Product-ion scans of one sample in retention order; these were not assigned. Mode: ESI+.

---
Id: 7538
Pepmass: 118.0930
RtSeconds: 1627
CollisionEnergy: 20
peak_list:
  118.0905: 100

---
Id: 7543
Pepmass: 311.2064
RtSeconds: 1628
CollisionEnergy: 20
peak_list:
  311.2087: 100

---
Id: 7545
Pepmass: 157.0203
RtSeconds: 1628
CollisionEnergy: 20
peak_list:
  98.9797: 100

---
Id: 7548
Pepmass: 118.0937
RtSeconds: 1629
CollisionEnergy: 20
peak_list:
  118.0916: 100

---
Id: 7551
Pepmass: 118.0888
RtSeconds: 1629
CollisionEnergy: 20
peak_list:
  118.0914: 100

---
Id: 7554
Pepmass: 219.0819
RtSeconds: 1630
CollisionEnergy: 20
peak_list:
  98.9798: 100
  116.9914: 56

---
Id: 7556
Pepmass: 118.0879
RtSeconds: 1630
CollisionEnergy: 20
peak_list:
  118.0912: 100

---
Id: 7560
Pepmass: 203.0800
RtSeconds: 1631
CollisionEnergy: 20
peak_list:
  119.0246: 100
  101.0125: 92
  137.0348: 83

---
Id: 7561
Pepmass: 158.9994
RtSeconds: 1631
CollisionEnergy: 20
peak_list:
  98.9798: 100

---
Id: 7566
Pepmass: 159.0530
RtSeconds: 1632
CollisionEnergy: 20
peak_list:
  98.9796: 100

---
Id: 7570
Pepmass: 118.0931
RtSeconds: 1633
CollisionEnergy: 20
peak_list:
  118.0916: 100

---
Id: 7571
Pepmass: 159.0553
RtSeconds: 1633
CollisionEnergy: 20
peak_list:
  98.9795: 100
  116.9903: 72

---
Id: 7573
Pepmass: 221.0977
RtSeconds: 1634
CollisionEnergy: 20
peak_list:
  98.9790: 100

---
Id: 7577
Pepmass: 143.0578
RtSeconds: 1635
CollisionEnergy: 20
peak_list:
  83.0253: 100

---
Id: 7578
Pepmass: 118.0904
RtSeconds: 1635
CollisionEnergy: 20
peak_list:
  118.0920: 100

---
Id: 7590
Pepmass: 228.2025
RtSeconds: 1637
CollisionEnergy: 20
peak_list:
  95.0899: 100
  109.1052: 75

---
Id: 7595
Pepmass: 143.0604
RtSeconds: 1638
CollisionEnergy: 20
peak_list:
  83.0258: 100

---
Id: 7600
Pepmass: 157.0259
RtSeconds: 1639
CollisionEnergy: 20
peak_list:
  98.9802: 100

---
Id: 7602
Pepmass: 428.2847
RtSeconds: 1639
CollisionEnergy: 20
peak_list:
  393.2488: 100
  313.2816: 84
  155.0146: 50

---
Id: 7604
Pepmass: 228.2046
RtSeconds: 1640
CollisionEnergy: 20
peak_list:
  95.0898: 100
  81.0740: 60
  83.0904: 60

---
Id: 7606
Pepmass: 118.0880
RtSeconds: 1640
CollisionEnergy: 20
peak_list:
  118.0913: 100

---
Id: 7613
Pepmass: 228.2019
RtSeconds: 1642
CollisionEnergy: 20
peak_list:
  95.0900: 100
  81.0734: 58
  83.0895: 54
  67.0571: 48
  109.1057: 44

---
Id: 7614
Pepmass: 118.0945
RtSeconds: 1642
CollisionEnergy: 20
peak_list:
  118.0915: 100

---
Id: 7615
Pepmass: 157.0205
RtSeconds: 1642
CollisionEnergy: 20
peak_list:
  98.9793: 100

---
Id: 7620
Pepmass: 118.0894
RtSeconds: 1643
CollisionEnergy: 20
peak_list:
  118.0908: 100

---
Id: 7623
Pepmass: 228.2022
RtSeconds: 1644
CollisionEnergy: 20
peak_list:
  95.0899: 100
  109.1049: 59
  83.0887: 57
  81.0733: 43

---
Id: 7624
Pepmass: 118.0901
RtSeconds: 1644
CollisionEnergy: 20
peak_list:
  118.0906: 100

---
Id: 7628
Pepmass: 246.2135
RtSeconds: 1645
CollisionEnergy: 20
peak_list:
  246.2111: 100

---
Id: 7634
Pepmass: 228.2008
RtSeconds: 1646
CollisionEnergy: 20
peak_list:
  95.0893: 100
  109.1054: 50
  81.0733: 38
  67.0577: 24

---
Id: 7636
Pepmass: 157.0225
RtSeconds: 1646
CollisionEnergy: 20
peak_list:
  98.9795: 100

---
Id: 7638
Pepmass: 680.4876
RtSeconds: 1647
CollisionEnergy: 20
peak_list:
  663.4647: 100
  664.4678: 48
  607.4086: 22

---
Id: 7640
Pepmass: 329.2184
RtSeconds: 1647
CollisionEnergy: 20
peak_list:
  98.9885: 100
  329.2199: 65
  91.0580: 63

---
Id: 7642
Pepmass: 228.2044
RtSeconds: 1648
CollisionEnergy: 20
peak_list:
  95.0891: 100
  81.0740: 50
  109.1055: 46
  67.0571: 43
  69.0732: 25
  83.0903: 18
  193.1650: 18
  175.1542: 17

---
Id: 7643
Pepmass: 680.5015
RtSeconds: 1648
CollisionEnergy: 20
peak_list:
  663.4680: 100
  664.4700: 64
  607.3987: 29

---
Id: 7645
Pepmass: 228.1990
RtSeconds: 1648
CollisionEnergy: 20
peak_list:
  95.0897: 100
  109.1049: 56
  81.0737: 45
  67.0573: 42
  69.0733: 33
  97.1048: 24
  83.0894: 21
  175.1532: 19

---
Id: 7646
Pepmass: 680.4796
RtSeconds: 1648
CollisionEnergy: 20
peak_list:
  663.4643: 100
  664.4696: 38
  607.4034: 16

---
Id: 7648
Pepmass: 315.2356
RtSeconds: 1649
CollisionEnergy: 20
peak_list:
  315.2398: 100
  91.0589: 36
  193.1279: 29

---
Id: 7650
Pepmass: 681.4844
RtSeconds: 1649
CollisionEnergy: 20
peak_list:
  663.4657: 100
  664.4695: 54
  607.4080: 24

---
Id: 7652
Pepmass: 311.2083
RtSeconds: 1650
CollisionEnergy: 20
peak_list:
  311.2083: 100
  91.0579: 25
  223.1169: 20
  293.1936: 12

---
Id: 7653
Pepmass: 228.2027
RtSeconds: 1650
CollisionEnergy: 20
peak_list:
  95.0892: 100
  109.1055: 68
  81.0736: 66
  67.0582: 59
  83.0892: 35
  97.1052: 27
  175.1547: 22
  69.0727: 19
  105.0377: 18

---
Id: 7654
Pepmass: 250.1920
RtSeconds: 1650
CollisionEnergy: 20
peak_list:
  250.1838: 100

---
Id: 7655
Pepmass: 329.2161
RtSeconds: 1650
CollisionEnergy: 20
peak_list:
  329.2186: 100
  271.1761: 73
  311.2072: 38
  107.0898: 31
  125.1004: 21
  217.1286: 16
  231.1446: 16
  287.2092: 16
  91.0583: 16
  98.9881: 13
  272.1780: 11
  149.0282: 11
  193.1274: 10
  313.2224: 10
  312.2110: 9
  327.2025: 9
  259.1755: 6
  245.1608: 6
  83.0885: 6

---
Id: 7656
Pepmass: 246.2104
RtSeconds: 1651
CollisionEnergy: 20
peak_list:
  246.2119: 100

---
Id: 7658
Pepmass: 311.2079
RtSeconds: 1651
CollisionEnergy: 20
peak_list:
  311.2071: 100
  223.1181: 30
  293.1965: 12
  241.1275: 10
  91.0579: 6
  195.1216: 5
  224.1203: 5
  199.0815: 4
  71.0889: 3
  205.1079: 3
  208.0942: 3
  294.1989: 3
  222.1094: 3
  213.0958: 3
  237.1321: 3

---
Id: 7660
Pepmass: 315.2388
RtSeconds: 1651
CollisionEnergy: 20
peak_list:
  315.2399: 100
  193.1286: 33
  135.1223: 19
  93.0735: 15
  313.2208: 10
  81.0735: 10
  109.1053: 9
  259.1747: 9
  107.0900: 7
  123.0490: 7
  69.0732: 6
  91.0582: 6
  194.1326: 5
  233.1612: 5
  235.1751: 5
  123.1211: 5
  247.1758: 4
  221.1591: 4
  95.0895: 3
  181.1281: 3
  231.1448: 3
  207.1436: 3

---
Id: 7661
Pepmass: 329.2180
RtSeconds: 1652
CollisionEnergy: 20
peak_list:
  329.2174: 100
  271.1755: 57
  311.2087: 31
  107.0902: 25
  125.1012: 17
  98.9885: 14
  217.1289: 13
  91.0583: 13
  287.2074: 11
  272.1787: 11
  193.1280: 11
  327.2066: 10
  287.1703: 8
  231.1437: 8
  312.2075: 7
  313.2230: 7
  149.0287: 7
  259.1749: 5
  201.0969: 5

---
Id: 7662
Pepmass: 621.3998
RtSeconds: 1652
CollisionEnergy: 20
peak_list:
  621.4041: 100
  311.2076: 15
  619.3900: 13
  323.2068: 8

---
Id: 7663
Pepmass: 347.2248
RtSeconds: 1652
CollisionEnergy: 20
peak_list:
  98.9880: 100
  207.1077: 95
  345.2152: 68
  271.1755: 65
  329.2190: 63

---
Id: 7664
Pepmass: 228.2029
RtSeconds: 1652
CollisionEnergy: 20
peak_list:
  95.0896: 100
  109.1055: 51
  81.0734: 43
  67.0576: 32
  69.0734: 28
  83.0893: 27
  97.1050: 20
  175.1559: 14
  193.1633: 11
  111.0838: 11
  133.1071: 11
  151.1537: 10

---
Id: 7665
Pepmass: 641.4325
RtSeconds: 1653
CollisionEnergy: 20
peak_list:
  641.4306: 100
  639.4135: 27
  311.2059: 13

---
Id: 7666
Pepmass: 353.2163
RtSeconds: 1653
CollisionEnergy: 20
peak_list:
  311.2072: 100
  313.2255: 46

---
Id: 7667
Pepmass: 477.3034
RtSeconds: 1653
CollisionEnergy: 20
peak_list:
  477.3076: 100
  459.3007: 85
  165.0962: 69
  287.2436: 68
  475.2946: 65

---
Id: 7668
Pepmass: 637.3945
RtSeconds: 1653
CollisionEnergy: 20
peak_list:
  637.3983: 100
  635.3798: 66
  621.4011: 48
  311.2092: 28
  323.2102: 26
  619.3874: 25
  622.4050: 23
  325.1858: 19
  329.2179: 17

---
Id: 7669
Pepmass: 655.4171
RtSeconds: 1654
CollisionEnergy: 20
peak_list:
  637.3976: 100
  653.3948: 94
  636.3807: 80
  639.4129: 69
  638.4048: 63
  329.2145: 60
  641.4238: 47

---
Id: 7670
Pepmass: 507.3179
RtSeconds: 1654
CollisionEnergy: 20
peak_list:
  507.3193: 100
  505.3072: 57

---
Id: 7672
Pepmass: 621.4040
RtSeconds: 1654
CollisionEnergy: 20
peak_list:
  621.4028: 100
  311.2076: 15
  619.3899: 11
  361.2220: 5
  323.2067: 5
  309.1917: 4
  313.2230: 4

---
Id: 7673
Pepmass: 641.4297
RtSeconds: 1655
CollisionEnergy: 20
peak_list:
  641.4296: 100
  639.4150: 23
  621.4030: 10
  623.4193: 10
  622.4063: 9
  569.3781: 8
  331.2363: 8
  311.2082: 8
  315.2413: 8

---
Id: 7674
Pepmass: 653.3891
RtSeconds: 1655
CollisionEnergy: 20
peak_list:
  653.3924: 100
  637.3966: 87
  651.3792: 67
  635.3873: 66
  636.3881: 35
  638.4032: 32
  329.2178: 30
  311.2081: 29
  325.1873: 24
  639.4088: 24

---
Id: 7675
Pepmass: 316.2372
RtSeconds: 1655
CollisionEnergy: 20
peak_list:
  193.1281: 100
  93.0737: 57
  135.1219: 56
  123.0487: 33
  81.0734: 32
  107.0899: 30
  259.1757: 26
  69.0733: 25
  109.1055: 23
  194.1321: 16
  123.1214: 15
  235.1754: 12
  233.1602: 12
  247.1750: 11
  181.1282: 11
  221.1596: 10
  231.1447: 9
  207.1447: 8
  71.0890: 8
  136.1257: 7
  95.0897: 6
  79.0578: 6

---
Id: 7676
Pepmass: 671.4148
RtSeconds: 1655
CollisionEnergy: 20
peak_list:
  653.3976: 100
  669.3914: 66
  657.4302: 56
  655.4124: 50
  329.2173: 48
  654.3950: 46
  637.3994: 36

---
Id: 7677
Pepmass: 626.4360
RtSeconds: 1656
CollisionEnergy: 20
peak_list:
  313.2239: 100
  626.4354: 71

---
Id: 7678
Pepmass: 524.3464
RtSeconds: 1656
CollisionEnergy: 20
peak_list:
  507.3190: 100
  508.3248: 46
  312.2150: 40
  311.2094: 30
  299.2079: 24

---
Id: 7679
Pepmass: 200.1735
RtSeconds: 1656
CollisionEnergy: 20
peak_list:
  95.0894: 100

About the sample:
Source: Homo sapiens
Mass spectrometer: Bruker Impact II QqTOF
Study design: Serum metabolomics of adults with NAFLD-related cirrhosis, grouped as compensated or decompensated at baseline. The study asks whether serum metabolic signatures support gut microbial signatures of hepatic decompensation.
Preparation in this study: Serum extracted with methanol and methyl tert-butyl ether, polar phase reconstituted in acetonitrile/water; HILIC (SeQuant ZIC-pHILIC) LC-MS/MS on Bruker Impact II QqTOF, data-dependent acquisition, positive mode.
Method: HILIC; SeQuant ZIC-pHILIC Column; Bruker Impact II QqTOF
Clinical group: compensated NAFLD-related cirrhosis
Material: serum
Sample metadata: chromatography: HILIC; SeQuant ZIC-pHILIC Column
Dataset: Cirrhosis-related metabolomics study
